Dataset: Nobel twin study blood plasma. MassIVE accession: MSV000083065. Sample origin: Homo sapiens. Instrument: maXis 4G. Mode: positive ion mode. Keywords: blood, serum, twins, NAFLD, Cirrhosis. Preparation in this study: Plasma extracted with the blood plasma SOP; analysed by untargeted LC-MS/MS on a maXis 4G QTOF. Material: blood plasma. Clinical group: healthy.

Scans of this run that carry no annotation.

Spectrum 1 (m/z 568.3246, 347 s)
{104.107, 334},{105.108, 60},{125.001, 86},{166.059, 57},{184.043, 52}
{184.074, 999},{185.077, 107},{312.123, 71},{468.242, 94},{480.234, 113}
{532.300, 82},{534.316, 107},{550.311, 87},{568.328, 793}

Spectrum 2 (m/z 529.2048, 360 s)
{97.064, 46},{184.072, 155},{185.021, 45},{199.107, 62},{276.041, 55}
{285.158, 46},{286.184, 48},{308.171, 44},{320.104, 45},{342.148, 46}
{353.172, 171},{354.175, 51},{504.531, 53},{529.206, 999}

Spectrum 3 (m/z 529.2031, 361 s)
{168.022, 91},{184.073, 204},{245.077, 72},{267.178, 106},{284.958, 74}
{304.109, 82},{307.045, 71},{307.170, 152},{308.163, 69},{340.124, 95}
{353.170, 188},{381.672, 72},{415.176, 99},{529.208, 999}

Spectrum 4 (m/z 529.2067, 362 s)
{121.104, 103},{141.017, 108},{184.074, 161},{189.128, 124},{198.191, 98}
{296.027, 106},{307.170, 214},{308.170, 177},{317.185, 98},{353.176, 161}
{411.204, 100},{448.113, 111},{479.058, 137},{529.203, 999}

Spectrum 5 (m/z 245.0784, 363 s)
{93.064, 121},{98.989, 80},{123.077, 93},{139.111, 77},{153.136, 86}
{177.059, 73},{183.081, 102},{204.017, 137},{220.951, 105},{223.954, 77}
{226.971, 73},{227.207, 140},{241.054, 99},{245.080, 999}

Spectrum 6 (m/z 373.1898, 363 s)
{82.075, 164},{102.070, 164},{129.073, 168},{134.101, 168},{159.119, 168}
{246.064, 177},{261.061, 796},{263.094, 168},{274.112, 234},{300.711, 221}
{317.106, 305},{355.262, 318},{371.254, 287},{373.189, 999}

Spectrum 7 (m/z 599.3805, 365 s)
{86.094, 274},{104.107, 661},{129.099, 347},{135.119, 198},{165.104, 252}
{184.073, 428},{187.149, 270},{329.977, 270},{351.307, 382},{369.319, 414}
{387.328, 999},{388.324, 671},{464.189, 225},{596.312, 257}

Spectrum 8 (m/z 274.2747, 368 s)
{84.936, 34},{84.959, 78},{88.073, 34},{106.083, 51},{107.099, 45}
{113.039, 44},{123.065, 42},{145.105, 35},{184.077, 34},{231.906, 39}
{245.132, 35},{256.259, 74},{258.191, 38},{274.275, 999}

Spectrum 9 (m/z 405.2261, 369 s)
{149.097, 104},{150.107, 97},{179.105, 75},{191.153, 150},{195.064, 102}
{208.129, 69},{222.117, 97},{243.213, 73},{266.917, 69},{348.872, 81}
{367.238, 106},{370.837, 75},{403.207, 144},{405.227, 999}

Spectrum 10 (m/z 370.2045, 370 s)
{79.054, 301},{81.068, 209},{186.067, 310},{209.037, 218},{219.105, 257}
{227.186, 204},{255.111, 301},{259.168, 238},{261.065, 233},{273.099, 218}
{276.222, 238},{334.212, 213},{355.265, 335},{370.199, 999}

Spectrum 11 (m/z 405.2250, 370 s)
{95.085, 47},{110.035, 48},{111.042, 50},{123.117, 47},{125.030, 50}
{157.886, 50},{180.978, 55},{197.108, 51},{201.133, 50},{243.104, 54}
{289.215, 47},{346.122, 46},{403.117, 60},{405.229, 999}

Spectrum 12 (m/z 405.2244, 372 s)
{95.048, 42},{131.071, 34},{178.087, 34},{208.943, 37},{220.122, 38}
{233.253, 36},{239.085, 126},{281.081, 44},{281.228, 48},{299.141, 53}
{329.958, 37},{355.202, 39},{403.217, 36},{405.226, 999}

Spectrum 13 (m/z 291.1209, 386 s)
{81.037, 170},{81.069, 112},{92.055, 223},{97.099, 150},{101.056, 131}
{137.099, 179},{168.064, 155},{181.037, 126},{189.043, 150},{202.105, 53}
{229.148, 126},{289.224, 276},{291.122, 999}

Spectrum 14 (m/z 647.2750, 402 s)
{103.033, 77},{148.083, 119},{201.123, 58},{269.134, 98},{271.145, 73}
{291.105, 71},{298.135, 62},{299.139, 999},{300.144, 208},{328.167, 67}
{335.213, 59},{419.248, 61},{600.036, 62},{647.270, 574}

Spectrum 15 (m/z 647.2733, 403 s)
{149.076, 140},{184.078, 110},{199.119, 114},{225.103, 225},{226.103, 134}
{239.123, 229},{241.096, 130},{299.136, 999},{300.144, 225},{315.100, 124}
{366.151, 114},{513.233, 102},{640.731, 122},{647.272, 571}

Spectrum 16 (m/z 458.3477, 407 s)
{81.069, 152},{93.069, 118},{130.088, 118},{133.098, 128},{135.118, 145}
{139.147, 176},{199.139, 118},{225.164, 145},{229.202, 135},{235.146, 135}
{239.119, 214},{251.243, 156},{426.341, 124},{458.343, 999}

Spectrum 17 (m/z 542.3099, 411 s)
{86.097, 274},{104.106, 220},{184.073, 999},{238.083, 325},{264.273, 860}
{342.280, 280},{360.283, 196},{408.318, 325},{458.270, 376},{489.272, 187}
{498.492, 268},{507.499, 349},{524.306, 505},{540.363, 217}

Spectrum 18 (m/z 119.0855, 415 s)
{96.037, 122},{119.087, 999}

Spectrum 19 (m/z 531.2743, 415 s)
{91.054, 38},{118.085, 77},{119.085, 999},{120.091, 146},{129.053, 52}
{133.067, 155},{135.079, 56},{263.126, 131},{307.128, 52},{397.201, 44}
{398.203, 30},{415.206, 86},{437.198, 32},{531.276, 225}

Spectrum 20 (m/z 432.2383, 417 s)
{83.048, 108},{95.085, 108},{119.086, 999},{120.089, 152},{135.082, 384}
{136.088, 157},{184.075, 430},{250.086, 114},{281.144, 184},{284.111, 144}
{393.208, 133},{401.275, 154},{412.304, 154},{415.209, 195}

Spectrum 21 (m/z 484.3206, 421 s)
{127.030, 92},{129.047, 294},{184.071, 166},{184.116, 69},{185.098, 296}
{186.105, 197},{264.268, 138},{335.246, 218},{381.254, 76},{383.263, 104}
{440.332, 999},{441.343, 297},{481.309, 90},{484.321, 313}

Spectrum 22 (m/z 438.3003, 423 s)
{85.026, 105},{86.097, 156},{104.107, 120},{127.042, 120},{133.098, 137}
{166.065, 103},{184.073, 999},{185.082, 393},{205.203, 103},{217.205, 113}
{282.289, 120},{338.764, 120},{416.770, 120},{436.247, 134}

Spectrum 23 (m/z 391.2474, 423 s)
{113.061, 83},{130.960, 83},{146.106, 93},{149.027, 151},{159.114, 99}
{167.074, 101},{184.075, 165},{185.075, 103},{275.197, 99},{366.235, 99}
{381.754, 93},{388.730, 95},{389.228, 381},{391.247, 999}

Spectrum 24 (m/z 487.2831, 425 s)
{101.059, 55},{104.107, 999},{146.981, 235},{162.944, 68},{175.148, 97}
{184.075, 61},{285.238, 127},{421.169, 62},{431.218, 911},{432.223, 164}
{450.304, 64},{484.293, 61},{484.356, 117},{487.284, 806}

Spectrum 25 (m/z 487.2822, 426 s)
{86.096, 130},{104.107, 999},{146.983, 151},{148.002, 68},{162.949, 57}
{184.075, 170},{216.975, 65},{285.240, 221},{286.249, 56},{431.217, 641}
{432.225, 133},{457.746, 85},{458.247, 58},{487.281, 965}

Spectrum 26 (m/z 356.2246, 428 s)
{133.070, 186},{143.050, 134},{162.097, 195},{180.081, 128},{230.977, 134}
{253.140, 142},{278.200, 151},{292.214, 171},{320.202, 418},{321.207, 157}
{321.277, 148},{338.218, 999},{339.219, 195},{342.151, 157}

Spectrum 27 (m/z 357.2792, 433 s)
{95.083, 73},{119.086, 111},{121.101, 134},{133.101, 113},{147.120, 162}
{149.134, 75},{175.148, 71},{195.140, 74},{203.176, 80},{209.156, 90}
{221.152, 141},{243.211, 135},{339.273, 111},{357.282, 999}

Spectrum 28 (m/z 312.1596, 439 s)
{99.085, 113},{112.076, 999},{115.058, 99},{141.070, 532},{159.042, 99}
{161.061, 109},{169.065, 696},{197.061, 191},{199.078, 223},{227.048, 94}
{227.073, 942},{228.077, 158},{293.203, 93},{312.162, 816}

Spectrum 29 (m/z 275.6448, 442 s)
{83.087, 376},{93.067, 376},{95.084, 487},{104.106, 589},{106.088, 384}
{112.989, 367},{123.116, 401},{156.077, 538},{184.072, 999},{197.043, 521}
{204.930, 367},{240.101, 529},{246.086, 452},{256.001, 521}

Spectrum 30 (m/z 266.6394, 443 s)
{103.997, 161},{112.991, 511},{131.005, 207},{149.134, 180},{162.951, 195}
{169.102, 165},{171.118, 150},{180.962, 300},{184.075, 999},{185.073, 176}
{198.964, 154},{239.296, 169},{242.041, 203},{258.119, 165}

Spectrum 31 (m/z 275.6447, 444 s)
{91.054, 541},{104.100, 564},{105.070, 541},{107.045, 529},{112.990, 717}
{119.085, 717},{120.096, 552},{133.101, 999},{134.100, 529},{154.077, 541}
{173.137, 788},{184.120, 588},{239.176, 541},{266.119, 564}

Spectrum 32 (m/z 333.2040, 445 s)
{105.070, 53},{109.063, 94},{125.061, 43},{154.071, 45},{170.971, 43}
{190.129, 43},{205.122, 53},{222.136, 44},{276.136, 55},{287.193, 95}
{315.204, 44},{331.193, 52},{331.223, 44},{333.206, 999}

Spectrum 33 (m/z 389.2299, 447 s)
{85.032, 79},{131.083, 66},{176.106, 69},{184.070, 154},{185.065, 73}
{193.093, 76},{205.049, 66},{213.128, 65},{220.107, 63},{228.144, 61}
{271.127, 101},{360.216, 86},{387.205, 109},{389.234, 999}

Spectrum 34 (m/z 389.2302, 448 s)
{86.031, 57},{184.072, 118},{203.019, 43},{217.081, 40},{224.085, 51}
{226.034, 39},{294.213, 43},{349.152, 39},{353.218, 41},{361.223, 46}
{369.715, 45},{387.266, 44},{387.334, 166},{389.230, 999}

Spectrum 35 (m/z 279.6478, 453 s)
{79.056, 102},{86.096, 373},{109.099, 93},{118.920, 97},{125.000, 307}
{136.927, 124},{152.826, 120},{154.941, 95},{162.949, 205},{166.056, 128}
{184.074, 999},{210.091, 120},{216.981, 110},{240.098, 812}

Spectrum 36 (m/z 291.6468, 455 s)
{86.098, 374},{104.106, 289},{118.918, 184},{119.092, 204},{125.001, 493}
{180.959, 506},{184.072, 666},{198.968, 190},{228.976, 214},{240.101, 999}
{241.103, 269},{249.184, 527},{250.189, 207},{289.175, 190}

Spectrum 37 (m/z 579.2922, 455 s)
{98.988, 187},{155.011, 964},{184.075, 999},{189.166, 300},{212.047, 203}
{230.092, 238},{265.239, 172},{317.065, 207},{337.229, 168},{337.275, 644}
{338.280, 449},{343.105, 191},{385.720, 172},{455.177, 176}

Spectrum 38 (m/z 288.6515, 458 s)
{81.071, 361},{86.096, 219},{95.086, 416},{104.109, 783},{119.083, 276}
{124.998, 276},{131.000, 194},{181.023, 185},{184.075, 999},{237.993, 490}
{239.992, 179},{240.099, 541},{256.005, 825},{287.140, 174}

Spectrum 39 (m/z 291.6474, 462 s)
{86.098, 302},{91.055, 283},{93.069, 259},{104.108, 999},{106.114, 184}
{118.919, 360},{125.000, 307},{136.931, 244},{162.945, 302},{184.074, 835}
{228.980, 210},{240.105, 612},{262.112, 232},{283.145, 322}

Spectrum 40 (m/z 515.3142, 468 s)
{86.096, 210},{104.108, 523},{125.000, 186},{146.982, 591},{184.074, 999}
{313.274, 598},{314.282, 83},{363.284, 94},{459.248, 613},{468.359, 283}
{469.366, 86},{512.352, 188},{513.353, 109},{515.314, 576}

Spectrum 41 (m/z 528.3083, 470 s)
{83.087, 104},{104.107, 190},{145.101, 140},{147.120, 88},{184.072, 447}
{216.068, 113},{387.289, 999},{388.290, 312},{391.416, 87},{469.275, 96}
{485.268, 175},{510.298, 456},{511.298, 100},{528.312, 977}

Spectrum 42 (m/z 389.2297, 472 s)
{124.999, 76},{131.088, 66},{154.988, 62},{184.074, 158},{199.016, 87}
{259.137, 105},{277.158, 84},{289.155, 64},{294.180, 67},{367.193, 69}
{371.221, 63},{387.212, 216},{387.332, 206},{389.230, 999}

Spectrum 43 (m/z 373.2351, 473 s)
{97.061, 81},{149.087, 77},{169.100, 81},{184.072, 187},{189.171, 129}
{219.069, 97},{251.110, 93},{263.170, 95},{268.153, 87},{289.151, 121}
{350.307, 75},{371.219, 165},{371.281, 117},{373.236, 999}

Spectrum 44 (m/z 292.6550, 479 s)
{104.109, 370},{112.992, 814},{118.918, 192},{124.998, 215},{136.932, 296}
{149.012, 259},{166.061, 232},{167.047, 303},{180.957, 345},{184.074, 999}
{185.074, 200},{240.097, 387},{255.000, 173},{284.154, 178}

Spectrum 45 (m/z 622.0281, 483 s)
{125.000, 45},{184.073, 481},{185.078, 31},{245.935, 62},{267.941, 43}
{269.934, 30},{287.952, 31},{393.967, 31},{413.976, 37},{475.992, 46}
{477.989, 43},{540.000, 74},{558.005, 72},{622.029, 999}

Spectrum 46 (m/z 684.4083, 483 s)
{86.095, 21},{124.999, 90},{166.063, 13},{184.073, 999},{185.077, 26}
{222.086, 16},{240.101, 15},{515.167, 11},{594.374, 39},{595.377, 31}
{682.391, 149},{684.408, 320}

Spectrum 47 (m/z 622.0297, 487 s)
{104.107, 47},{184.074, 502},{212.913, 33},{285.950, 31},{290.927, 44}
{311.946, 45},{351.961, 32},{393.974, 42},{415.968, 31},{477.988, 36}
{540.008, 162},{618.386, 49},{619.385, 58},{622.029, 999}

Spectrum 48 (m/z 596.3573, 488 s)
{86.096, 65},{125.000, 97},{184.074, 999},{185.076, 42},{186.074, 11}
{313.272, 11},{339.290, 54},{340.295, 18},{563.300, 12},{581.313, 15}
{596.359, 547}

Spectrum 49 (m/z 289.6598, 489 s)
{86.097, 333},{104.106, 477},{112.991, 324},{125.001, 429},{180.959, 270}
{184.075, 834},{214.939, 426},{225.994, 282},{231.927, 333},{237.995, 318}
{240.098, 999},{256.006, 438},{265.260, 312},{284.020, 258}

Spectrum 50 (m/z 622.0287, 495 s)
{86.097, 36},{184.072, 309},{227.926, 26},{254.929, 29},{287.949, 40}
{331.951, 34},{391.969, 26},{393.972, 29},{477.992, 46},{540.006, 74}
{558.019, 30},{619.375, 27},{620.385, 34},{622.031, 999}

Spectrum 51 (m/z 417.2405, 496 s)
{81.069, 307},{86.094, 321},{93.069, 235},{109.104, 226},{145.098, 375}
{155.008, 999},{156.017, 240},{181.161, 276},{184.073, 633},{185.125, 258}
{209.056, 267},{263.245, 425},{397.311, 280},{415.246, 411}

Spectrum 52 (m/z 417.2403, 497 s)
{81.068, 119},{86.095, 147},{95.085, 111},{109.102, 150},{123.117, 158}
{147.118, 107},{151.150, 132},{155.010, 999},{156.010, 94},{184.071, 437}
{245.226, 318},{263.234, 935},{321.159, 102},{415.256, 134}

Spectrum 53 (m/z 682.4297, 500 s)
{86.097, 17},{104.107, 20},{124.999, 55},{184.074, 999},{185.077, 50}
{186.077, 15},{632.394, 380},{633.397, 108},{634.400, 35},{644.432, 21}
{664.418, 12},{679.435, 12},{680.409, 20},{682.430, 79}

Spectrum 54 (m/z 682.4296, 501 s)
{86.098, 23},{104.108, 17},{125.000, 62},{184.016, 12},{184.074, 999}
{185.076, 48},{632.395, 320},{633.396, 122},{634.397, 33},{646.402, 11}
{664.423, 12},{679.407, 15},{680.407, 29},{682.432, 67}

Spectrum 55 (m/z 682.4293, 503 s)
{86.097, 65},{104.105, 23},{124.999, 106},{184.074, 999},{185.077, 83}
{186.076, 38},{294.248, 22},{319.083, 21},{493.234, 24},{632.394, 179}
{633.394, 70},{668.287, 23},{679.395, 43},{680.417, 91}

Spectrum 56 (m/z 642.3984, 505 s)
{86.096, 26},{124.999, 54},{166.063, 39},{184.074, 999},{185.077, 72}
{186.077, 24},{222.089, 34},{593.368, 42},{594.371, 20},{608.393, 203}
{609.395, 84},{625.367, 27},{639.403, 21},{642.396, 172}

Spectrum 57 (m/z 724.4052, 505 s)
{86.096, 30},{104.107, 15},{125.001, 44},{166.062, 10},{183.995, 11}
{184.074, 999},{185.076, 58},{186.081, 10},{373.228, 22},{374.238, 13}
{721.450, 23},{722.430, 21},{724.403, 279}

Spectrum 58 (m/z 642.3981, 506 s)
{86.096, 19},{124.999, 60},{166.064, 44},{184.074, 999},{185.078, 68}
{222.091, 31},{341.304, 18},{593.371, 43},{608.394, 209},{609.398, 71}
{610.400, 19},{625.360, 18},{639.406, 36},{642.397, 172}

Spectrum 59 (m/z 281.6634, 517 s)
{86.095, 190},{118.919, 276},{125.000, 480},{130.026, 92},{131.002, 130}
{143.111, 88},{172.953, 132},{180.955, 145},{181.027, 140},{184.072, 999}
{193.089, 94},{216.981, 122},{240.102, 882},{261.133, 92}

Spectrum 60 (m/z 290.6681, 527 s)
{86.093, 350},{104.105, 811},{105.110, 529},{148.011, 359},{159.056, 495}
{167.044, 470},{172.955, 487},{180.958, 461},{181.032, 350},{184.074, 999}
{199.943, 350},{228.980, 623},{256.000, 470},{282.167, 418}

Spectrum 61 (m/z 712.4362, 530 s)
{86.096, 47},{104.107, 27},{125.001, 86},{146.981, 43},{166.064, 26}
{184.074, 999},{185.078, 61},{527.343, 46},{529.350, 50},{543.337, 31}
{622.425, 32},{651.329, 26},{710.400, 142},{712.433, 241}

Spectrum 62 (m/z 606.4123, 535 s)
{86.094, 16},{104.108, 20},{124.046, 10},{125.000, 79},{147.082, 13}
{149.094, 12},{177.110, 14},{184.074, 999},{185.073, 43},{277.221, 19}
{313.252, 11},{601.847, 11},{604.404, 135},{606.411, 373}

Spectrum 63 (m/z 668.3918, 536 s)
{86.096, 83},{125.001, 142},{146.983, 294},{184.074, 999},{185.078, 92}
{303.683, 43},{485.323, 253},{486.326, 189},{489.360, 52},{609.329, 116}
{610.319, 51},{665.413, 64},{666.433, 324},{668.390, 621}

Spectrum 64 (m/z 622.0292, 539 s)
{86.096, 50},{125.000, 28},{184.074, 999},{185.076, 33},{227.925, 28}
{245.937, 58},{269.938, 29},{309.948, 30},{311.947, 28},{455.990, 40}
{475.992, 37},{477.990, 34},{540.003, 110},{622.028, 901}

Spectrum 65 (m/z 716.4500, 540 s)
{86.098, 38},{104.107, 11},{124.998, 54},{184.074, 999},{185.076, 43}
{186.083, 14},{455.338, 11},{698.448, 11},{713.400, 14},{714.431, 37}
{716.450, 185}

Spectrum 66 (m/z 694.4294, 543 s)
{87.099, 13},{104.107, 17},{115.048, 13},{125.001, 72},{166.060, 12}
{184.073, 999},{185.077, 91},{478.327, 30},{662.271, 12},{686.944, 13}
{691.397, 12},{691.445, 19},{692.447, 78},{694.427, 276}

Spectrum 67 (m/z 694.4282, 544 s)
{86.096, 16},{87.102, 23},{125.001, 86},{184.074, 999},{185.077, 51}
{186.078, 32},{235.032, 18},{399.194, 12},{506.376, 13},{691.408, 17}
{691.442, 16},{692.362, 14},{692.447, 59},{694.433, 211}

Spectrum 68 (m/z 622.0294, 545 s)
{86.097, 48},{124.999, 39},{184.073, 496},{185.076, 39},{229.922, 35}
{243.939, 40},{274.937, 35},{289.943, 36},{393.969, 69},{477.995, 34}
{540.009, 72},{620.392, 67},{620.434, 34},{622.029, 999}

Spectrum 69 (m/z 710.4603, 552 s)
{86.096, 36},{125.000, 87},{184.074, 999},{185.077, 52},{186.077, 13}
{660.355, 16},{660.425, 190},{661.429, 138},{662.433, 29},{707.466, 17}
{708.440, 24},{710.456, 72}

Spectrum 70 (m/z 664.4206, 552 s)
{86.096, 35},{124.999, 60},{166.059, 14},{184.074, 999},{185.075, 70}
{186.077, 24},{445.330, 12},{454.774, 10},{661.426, 34},{662.411, 40}
{662.441, 31},{664.418, 221}

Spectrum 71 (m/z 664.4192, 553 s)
{86.097, 31},{125.000, 60},{129.053, 11},{184.073, 999},{185.076, 52}
{414.294, 19},{660.428, 13},{661.433, 42},{662.435, 102},{664.420, 180}

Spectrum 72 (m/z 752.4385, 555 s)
{86.095, 42},{124.999, 60},{184.074, 999},{185.077, 77},{361.276, 20}
{525.359, 12},{568.506, 14},{569.387, 42},{693.372, 15},{749.486, 14}
{750.444, 25},{750.487, 33},{750.547, 12},{752.443, 215}

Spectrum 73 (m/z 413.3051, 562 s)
{95.083, 50},{97.103, 47},{125.001, 47},{135.117, 150},{149.097, 107}
{175.111, 56},{181.087, 47},{184.073, 310},{241.196, 48},{277.219, 130}
{337.212, 96},{339.221, 56},{355.205, 61},{413.306, 999}

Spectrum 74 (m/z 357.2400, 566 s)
{121.066, 49},{133.098, 46},{169.104, 52},{171.134, 41},{184.073, 100}
{245.227, 93},{250.868, 43},{263.237, 81},{268.117, 51},{275.090, 53}
{297.245, 42},{355.229, 52},{355.335, 43},{357.238, 999}

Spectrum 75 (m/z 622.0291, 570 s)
{184.074, 201},{186.962, 51},{227.927, 47},{229.922, 34},{243.938, 34}
{351.968, 28},{393.974, 44},{477.988, 38},{478.332, 30},{540.005, 104}
{541.003, 29},{619.445, 36},{620.410, 35},{622.030, 999}

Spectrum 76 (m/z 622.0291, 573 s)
{184.074, 198},{227.926, 36},{245.937, 29},{267.940, 45},{269.933, 43}
{311.945, 37},{341.178, 57},{342.182, 30},{475.997, 28},{477.987, 55}
{478.325, 33},{540.011, 74},{558.017, 56},{622.030, 999}

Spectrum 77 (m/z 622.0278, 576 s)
{125.000, 41},{184.073, 177},{212.915, 25},{227.925, 41},{287.949, 33}
{331.951, 20},{413.980, 21},{415.966, 32},{477.989, 30},{478.323, 22}
{509.275, 33},{540.002, 84},{619.478, 31},{622.029, 999}

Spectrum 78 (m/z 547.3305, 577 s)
{184.073, 54},{263.047, 536},{264.052, 85},{319.110, 406},{320.114, 95}
{375.174, 918},{376.176, 182},{431.235, 437},{432.242, 133},{487.297, 999}
{488.302, 312},{489.304, 88},{509.279, 222},{510.281, 49}

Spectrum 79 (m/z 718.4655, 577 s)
{86.097, 45},{125.000, 56},{146.983, 16},{184.073, 999},{185.080, 62}
{674.448, 11},{700.459, 72},{701.472, 12},{716.448, 74},{718.465, 192}

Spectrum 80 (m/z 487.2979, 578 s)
{165.069, 37},{184.075, 81},{263.047, 474},{264.049, 81},{281.252, 88}
{299.258, 45},{319.109, 402},{320.111, 103},{375.172, 822},{376.176, 287}
{431.235, 999},{432.234, 137},{485.328, 46},{487.301, 527}

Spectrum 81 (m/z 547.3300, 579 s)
{263.046, 544},{264.047, 68},{319.109, 523},{320.116, 126},{375.172, 819}
{376.175, 275},{431.233, 395},{432.241, 87},{433.236, 35},{487.298, 999}
{488.303, 280},{489.306, 67},{509.284, 144},{510.281, 40}

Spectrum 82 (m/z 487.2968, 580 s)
{184.076, 119},{187.014, 40},{263.048, 640},{264.049, 82},{281.246, 41}
{319.110, 440},{320.113, 118},{375.174, 999},{376.174, 146},{377.172, 38}
{393.182, 60},{431.233, 732},{432.237, 237},{487.301, 589}

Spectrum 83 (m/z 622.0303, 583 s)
{125.000, 35},{184.074, 586},{185.078, 46},{289.943, 22},{290.927, 22}
{455.989, 25},{475.990, 25},{477.991, 37},{540.003, 71},{541.006, 21}
{558.015, 26},{619.486, 76},{620.481, 40},{622.031, 999}

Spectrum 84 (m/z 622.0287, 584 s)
{166.065, 31},{184.073, 378},{212.918, 27},{243.937, 26},{247.931, 27}
{272.923, 26},{289.941, 50},{311.945, 30},{351.959, 26},{393.970, 30}
{540.007, 87},{619.481, 28},{620.484, 24},{622.029, 999}

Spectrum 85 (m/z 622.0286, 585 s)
{86.097, 28},{184.073, 354},{227.927, 40},{269.935, 31},{274.934, 28}
{285.956, 27},{413.983, 30},{475.994, 46},{540.002, 89},{558.023, 30}
{578.335, 25},{619.472, 31},{620.430, 30},{622.029, 999}

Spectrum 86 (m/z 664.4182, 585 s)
{86.096, 32},{104.108, 14},{105.109, 10},{125.000, 115},{181.085, 12}
{184.073, 999},{185.076, 61},{478.330, 12},{561.235, 10},{662.440, 158}
{664.420, 278}

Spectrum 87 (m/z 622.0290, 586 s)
{125.000, 64},{184.074, 215},{229.921, 37},{245.937, 60},{272.937, 31}
{289.946, 29},{290.926, 31},{393.970, 32},{455.987, 42},{477.979, 60}
{540.006, 89},{540.994, 33},{558.021, 36},{622.031, 999}

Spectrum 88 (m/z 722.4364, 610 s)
{86.097, 184},{125.000, 81},{146.983, 335},{184.074, 799},{185.077, 51}
{517.384, 31},{539.370, 403},{540.375, 167},{541.379, 34},{542.487, 25}
{663.360, 171},{664.369, 101},{719.473, 40},{722.437, 999}

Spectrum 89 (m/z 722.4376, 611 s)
{86.094, 37},{125.000, 82},{146.982, 130},{184.074, 999},{185.075, 95}
{361.281, 43},{539.374, 236},{540.378, 39},{585.529, 37},{663.353, 37}
{663.370, 46},{664.370, 47},{720.486, 43},{722.435, 220}

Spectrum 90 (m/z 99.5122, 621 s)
{77.998, 119},{79.005, 98},{82.066, 200},{83.087, 115},{87.006, 149}
{88.006, 259},{89.001, 306},{97.009, 999},{98.007, 179}

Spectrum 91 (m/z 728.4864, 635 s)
{86.096, 34},{125.000, 72},{184.074, 999},{185.077, 43},{725.562, 17}
{726.547, 11},{728.488, 284}
